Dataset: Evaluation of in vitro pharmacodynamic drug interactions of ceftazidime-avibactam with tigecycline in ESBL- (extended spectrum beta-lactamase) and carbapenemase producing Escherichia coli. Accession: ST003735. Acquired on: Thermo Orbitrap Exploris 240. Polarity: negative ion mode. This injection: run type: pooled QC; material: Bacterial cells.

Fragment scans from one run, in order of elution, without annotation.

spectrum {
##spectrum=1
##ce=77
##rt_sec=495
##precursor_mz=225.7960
  125.8999  999
  123.9021  253
  127.8980  202
  225.7964  196
  157.8184  58
  153.1311  58
  217.7456  51
}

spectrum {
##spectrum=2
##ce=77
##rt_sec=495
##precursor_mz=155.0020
  87.4002  999
  56.6020  973
  83.4899  939
  132.7825  927
  98.3554  925
  54.1165  893
}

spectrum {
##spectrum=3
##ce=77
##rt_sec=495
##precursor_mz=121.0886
  121.0885  999
  48.2249  87
  62.7125  81
  78.0272  77
  59.7675  77
  64.1294  76
  50.2516  72
  87.1490  68
}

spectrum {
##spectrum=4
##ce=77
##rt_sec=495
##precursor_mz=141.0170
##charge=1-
  59.0139  999
}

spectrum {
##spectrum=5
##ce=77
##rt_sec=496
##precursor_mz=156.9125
  59.0139  999
}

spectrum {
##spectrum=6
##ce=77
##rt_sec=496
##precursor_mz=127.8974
  127.8974  999
  70.0732  94
  50.0279  90
}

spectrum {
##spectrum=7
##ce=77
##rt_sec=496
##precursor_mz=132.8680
  132.8681  999
  59.0139  6
}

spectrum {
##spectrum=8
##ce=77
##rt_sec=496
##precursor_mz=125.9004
  125.9000  999
  42.5809  20
  56.7096  19
  50.1092  19
  105.8974  19
  84.6587  18
  47.9477  18
  77.2966  17
}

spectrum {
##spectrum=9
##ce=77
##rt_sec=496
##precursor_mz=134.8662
  134.8656  999
  130.9290  6
}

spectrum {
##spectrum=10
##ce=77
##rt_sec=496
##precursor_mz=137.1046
  137.1047  999
  93.0345  114
  45.4671  65
}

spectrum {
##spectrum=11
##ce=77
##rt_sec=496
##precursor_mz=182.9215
  83.0252  999
  182.9212  178
  116.4585  81
  168.3281  75
  121.9287  72
  56.7860  71
}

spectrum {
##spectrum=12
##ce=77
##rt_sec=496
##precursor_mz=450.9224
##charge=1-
  59.0139  999
  85.0530  235
  63.2505  220
  92.5847  219
  82.3481  209
  146.5141  204
  70.4349  203
}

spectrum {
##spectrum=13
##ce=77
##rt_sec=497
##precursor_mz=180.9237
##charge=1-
  83.0252  999
  180.9234  261
  41.0146  121
  112.9223  95
  96.9246  54
}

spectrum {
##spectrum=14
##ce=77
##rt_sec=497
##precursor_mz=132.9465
  59.0141  999
}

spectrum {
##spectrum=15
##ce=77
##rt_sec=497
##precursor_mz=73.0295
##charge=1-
  73.0296  999
}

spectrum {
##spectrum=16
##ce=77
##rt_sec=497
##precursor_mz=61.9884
  61.9884  999
  45.9936  63
}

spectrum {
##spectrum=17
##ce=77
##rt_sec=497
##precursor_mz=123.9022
  123.9022  999
  109.5003  16
  56.1098  15
  69.6734  14
  119.5797  14
  75.5620  14
}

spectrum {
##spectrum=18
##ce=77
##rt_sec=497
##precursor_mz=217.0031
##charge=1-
  59.0139  999
  174.9921  292
  217.0036  105
  116.9347  73
  114.9360  43
}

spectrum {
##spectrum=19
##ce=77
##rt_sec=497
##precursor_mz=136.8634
  136.8631  999
  93.0347  31
}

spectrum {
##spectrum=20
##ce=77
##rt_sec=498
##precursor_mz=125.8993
  125.9000  999
  42.6181  19
  52.8044  18
  87.2103  17
}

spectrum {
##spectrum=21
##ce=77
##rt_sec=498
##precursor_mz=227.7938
  127.8976  999
  125.8998  975
  113.0829  210
  100.1416  189
  86.3200  189
  51.7479  163
}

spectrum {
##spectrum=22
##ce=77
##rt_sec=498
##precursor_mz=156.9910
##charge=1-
  59.0139  999
}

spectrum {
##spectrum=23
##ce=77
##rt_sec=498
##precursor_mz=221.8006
  123.9022  999
  221.8010  173
}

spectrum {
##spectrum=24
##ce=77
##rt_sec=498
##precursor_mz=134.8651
  134.8655  999
  96.0847  6
}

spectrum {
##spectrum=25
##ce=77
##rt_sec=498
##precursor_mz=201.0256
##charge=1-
  59.0138  999
  157.0364  57
  83.0744  47
  48.4028  43
  79.7748  41
}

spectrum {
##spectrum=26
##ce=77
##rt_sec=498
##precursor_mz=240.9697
  59.0139  999
  161.4809  79
  62.6512  72
  55.4513  64
  90.8005  62
  201.3997  60
  61.1413  58
}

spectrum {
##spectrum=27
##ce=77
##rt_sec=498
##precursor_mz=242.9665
  59.0139  999
  121.4875  138
  93.5819  122
  150.3100  118
  66.8102  114
}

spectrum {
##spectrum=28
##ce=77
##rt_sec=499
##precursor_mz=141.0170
  59.0139  999
}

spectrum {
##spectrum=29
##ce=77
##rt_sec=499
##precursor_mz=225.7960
  125.9000  999
  225.7961  260
  123.9022  258
  127.8977  220
}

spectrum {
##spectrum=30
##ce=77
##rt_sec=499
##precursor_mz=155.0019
  51.1142  999
  59.2622  929
  51.3462  910
  40.1427  906
  47.9011  844
}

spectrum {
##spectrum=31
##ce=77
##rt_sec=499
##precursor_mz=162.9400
  61.9885  999
  110.5548  126
  47.6576  105
  73.1385  93
  69.8819  92
  54.0487  85
}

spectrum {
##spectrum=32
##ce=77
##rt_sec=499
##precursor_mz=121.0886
  121.0887  999
  73.9030  84
  67.4458  79
}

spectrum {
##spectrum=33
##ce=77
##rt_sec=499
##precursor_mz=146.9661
  61.9885  999
  45.9935  67
  128.0185  40
}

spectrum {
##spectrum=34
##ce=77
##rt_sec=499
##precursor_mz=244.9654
  59.0139  999
  72.1673  221
  160.3802  219
  56.2564  217
  107.9238  209
  180.4748  208
  59.4621  201
}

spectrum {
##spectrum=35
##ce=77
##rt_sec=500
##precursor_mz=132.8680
  132.8681  999
  79.9996  6
}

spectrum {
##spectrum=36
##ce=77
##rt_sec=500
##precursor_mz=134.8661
  134.8656  999
  94.0703  5
}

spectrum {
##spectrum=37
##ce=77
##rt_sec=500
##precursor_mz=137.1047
  137.1048  999
  93.0343  76
  65.2779  74
  93.6068  68
}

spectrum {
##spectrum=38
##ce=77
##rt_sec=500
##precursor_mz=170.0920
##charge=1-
  153.0654  999
  162.3576  599
  66.2049  568
  60.0254  545
  137.7631  534
  71.7092  532
  62.2574  518
  103.5671  510
  104.1122  489
}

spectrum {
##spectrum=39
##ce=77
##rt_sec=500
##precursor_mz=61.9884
  61.9885  999
  45.9935  67
}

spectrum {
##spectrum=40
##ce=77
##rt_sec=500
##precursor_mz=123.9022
  123.9022  999
  71.7838  14
}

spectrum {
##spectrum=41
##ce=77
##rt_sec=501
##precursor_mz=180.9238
  83.0252  999
  180.9243  176
  41.0146  137
  112.9228  119
  138.9477  52
  59.0139  48
}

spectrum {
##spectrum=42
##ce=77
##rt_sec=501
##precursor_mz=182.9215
  83.0253  999
  182.9220  271
  61.9886  168
  114.9206  140
}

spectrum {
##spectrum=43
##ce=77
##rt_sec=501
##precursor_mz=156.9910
  59.0139  999
}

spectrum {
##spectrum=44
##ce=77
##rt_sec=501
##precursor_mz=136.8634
  136.8630  999
  94.9811  18
  42.0530  14
  121.0576  14
}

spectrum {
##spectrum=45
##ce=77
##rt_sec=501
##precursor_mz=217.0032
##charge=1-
  59.0139  999
  174.9928  334
  217.0024  92
  116.9351  79
  88.9353  47
}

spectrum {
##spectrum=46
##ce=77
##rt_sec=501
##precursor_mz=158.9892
  59.0139  999
  114.9209  146
  43.3401  64
  77.7429  62
  42.9635  56
  45.7488  52
}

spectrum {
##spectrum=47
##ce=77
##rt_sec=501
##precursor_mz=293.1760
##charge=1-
  221.1554  999
  220.1480  793
  236.1059  500
  192.1150  144
  168.0269  116
}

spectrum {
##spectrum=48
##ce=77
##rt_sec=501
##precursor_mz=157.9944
  57.9760  999
  59.0140  903
  60.0175  801
  134.8337  204
}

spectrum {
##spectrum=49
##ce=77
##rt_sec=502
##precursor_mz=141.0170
  59.0139  999
}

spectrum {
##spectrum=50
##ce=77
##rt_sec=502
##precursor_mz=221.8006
  123.9022  999
  221.8008  134
}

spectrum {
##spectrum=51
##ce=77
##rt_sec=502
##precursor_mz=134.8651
  134.8656  999
  134.8924  8
}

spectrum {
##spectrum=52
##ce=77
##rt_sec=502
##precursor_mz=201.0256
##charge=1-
  59.0139  999
  157.0361  65
  49.6863  58
  198.6825  44
  177.0832  42
  99.4045  42
  50.4636  41
  57.1431  40
}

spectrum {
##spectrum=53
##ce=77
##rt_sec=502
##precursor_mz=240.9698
  59.0139  999
  189.0671  76
  132.4473  65
}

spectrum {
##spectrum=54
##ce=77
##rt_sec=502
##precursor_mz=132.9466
  48.0744  999
  59.0140  850
  90.0249  798
}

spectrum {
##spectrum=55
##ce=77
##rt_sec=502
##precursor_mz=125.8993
  125.9000  999
  60.9502  19
  56.4485  19
  98.9708  19
  76.1912  19
  54.7066  19
  42.2420  18
  59.5077  17
}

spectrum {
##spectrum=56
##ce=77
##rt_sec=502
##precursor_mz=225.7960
  125.9000  999
  127.8977  269
  225.7959  265
  123.9023  243
}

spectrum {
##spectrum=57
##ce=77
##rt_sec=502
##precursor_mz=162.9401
  61.9884  999
  118.9924  64
  138.0336  50
  154.9973  50
}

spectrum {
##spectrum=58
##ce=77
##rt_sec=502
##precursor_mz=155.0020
  57.7169  999
  61.7860  944
  41.6089  843
  58.6186  841
  62.3118  764
}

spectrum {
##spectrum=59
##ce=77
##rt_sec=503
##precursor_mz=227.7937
  125.9002  999
  127.8976  830
  227.7938  194
  52.0032  142
}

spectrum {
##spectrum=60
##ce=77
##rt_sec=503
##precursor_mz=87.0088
  87.0090  999
  41.0234  577
}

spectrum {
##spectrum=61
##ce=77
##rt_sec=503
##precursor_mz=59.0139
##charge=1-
  59.0140  999
  42.6526  292
}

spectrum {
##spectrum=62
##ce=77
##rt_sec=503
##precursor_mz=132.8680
  132.8681  999
  132.8419  8
}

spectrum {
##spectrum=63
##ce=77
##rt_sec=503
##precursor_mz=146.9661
  61.9885  999
  45.9936  41
}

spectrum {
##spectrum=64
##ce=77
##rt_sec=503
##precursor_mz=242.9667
  59.0140  999
  55.2094  176
  64.2981  140
  120.7767  138
  77.2649  130
}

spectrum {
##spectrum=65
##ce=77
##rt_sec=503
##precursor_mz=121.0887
  121.0887  999
  56.0946  124
  89.5636  108
  93.2999  99
}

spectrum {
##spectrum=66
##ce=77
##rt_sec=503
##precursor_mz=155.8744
  57.9758  999
  155.8745  576
  67.9884  141
  70.8448  126
}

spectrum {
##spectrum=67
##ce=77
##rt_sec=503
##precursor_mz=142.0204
  59.0139  999
  60.0174  702
  54.3965  155
  116.4125  150
  133.5023  147
  65.6727  144
  52.1793  135
  55.6293  133
  85.1817  130
  54.1538  122
}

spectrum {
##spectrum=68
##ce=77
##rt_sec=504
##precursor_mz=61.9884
  61.9885  999
  45.9935  68
}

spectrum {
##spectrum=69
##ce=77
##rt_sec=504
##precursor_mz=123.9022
  123.9023  999
  44.5172  16
  69.3326  14
  89.9488  14
}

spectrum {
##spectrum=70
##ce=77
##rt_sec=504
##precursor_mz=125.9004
  125.9000  999
  44.8359  21
}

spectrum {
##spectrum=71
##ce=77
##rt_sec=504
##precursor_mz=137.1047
  137.1047  999
  94.9815  118
  93.0343  89
  52.0719  88
  108.0522  84
  45.0625  82
}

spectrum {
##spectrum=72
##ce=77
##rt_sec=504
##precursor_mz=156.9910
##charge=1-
  59.0139  999
}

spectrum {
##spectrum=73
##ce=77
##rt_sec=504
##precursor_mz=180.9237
  83.0252  999
  180.9236  253
  112.9228  123
  41.0146  99
  150.1291  46
  138.9136  44
  43.0061  44
}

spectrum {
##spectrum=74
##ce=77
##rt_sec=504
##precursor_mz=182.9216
  83.0252  999
  182.9216  189
  114.9208  139
  44.7662  63
  81.3753  55
  66.7074  54
  50.4343  51
  95.5912  51
  102.4055  51
  104.7128  48
  74.2007  47
}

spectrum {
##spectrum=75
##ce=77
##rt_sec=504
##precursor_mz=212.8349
  114.9366  999
  123.9025  306
  50.6845  212
  105.8480  178
  79.4026  160
  62.4692  155
  73.4466  150
}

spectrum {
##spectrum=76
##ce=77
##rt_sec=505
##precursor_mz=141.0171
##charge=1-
  59.0139  999
}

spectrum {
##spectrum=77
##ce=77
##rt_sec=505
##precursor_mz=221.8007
  123.9022  999
  221.8004  144
}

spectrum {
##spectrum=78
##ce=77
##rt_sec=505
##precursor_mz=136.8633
  136.8630  999
  49.6205  11
}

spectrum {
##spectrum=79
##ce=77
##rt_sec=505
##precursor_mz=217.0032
  59.0140  999
  174.9928  275
  116.9341  58
  114.9370  42
}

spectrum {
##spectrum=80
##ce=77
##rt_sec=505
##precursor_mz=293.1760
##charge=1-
  221.1549  999
  220.1470  453
  236.1059  449
  52.4101  126
  69.1839  106
  89.5874  103
  69.2311  93
}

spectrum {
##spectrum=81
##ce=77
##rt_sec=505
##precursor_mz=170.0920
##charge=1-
  153.0656  999
  170.0923  817
  134.3161  435
  110.7674  377
  118.5049  376
  79.3186  371
}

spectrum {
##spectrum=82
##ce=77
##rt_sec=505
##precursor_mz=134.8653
  134.8655  999
  134.9081  5
  134.8303  5
}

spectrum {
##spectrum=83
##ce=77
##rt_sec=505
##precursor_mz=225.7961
  125.9000  999
  123.9022  273
  127.8975  241
  225.7968  187
}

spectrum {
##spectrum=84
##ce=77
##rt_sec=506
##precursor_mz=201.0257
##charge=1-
  59.0139  999
  108.5800  51
  74.1518  45
  45.4271  43
  51.1234  42
  82.4560  40
}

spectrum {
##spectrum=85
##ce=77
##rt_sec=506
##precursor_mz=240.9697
  59.0140  999
  102.0159  83
  57.2418  71
}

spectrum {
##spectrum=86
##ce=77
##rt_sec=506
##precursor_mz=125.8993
  125.8999  999
  73.0042  21
  48.2379  19
  50.0980  18
}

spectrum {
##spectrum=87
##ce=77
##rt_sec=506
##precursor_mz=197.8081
  108.6247  999
  101.7107  966
  90.5219  951
}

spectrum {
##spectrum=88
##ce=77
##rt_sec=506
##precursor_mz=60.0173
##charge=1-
  60.0173  999
}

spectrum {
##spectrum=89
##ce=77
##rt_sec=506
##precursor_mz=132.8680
  132.8680  999
  132.8949  9
  132.8337  7
  132.9093  6
}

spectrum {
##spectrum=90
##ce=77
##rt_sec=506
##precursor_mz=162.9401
  61.9885  999
  106.4542  82
  108.9266  67
  118.9929  63
  58.3738  61
  42.1919  58
}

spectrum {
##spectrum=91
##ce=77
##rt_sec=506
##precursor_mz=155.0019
  91.7564  999
  75.9315  908
}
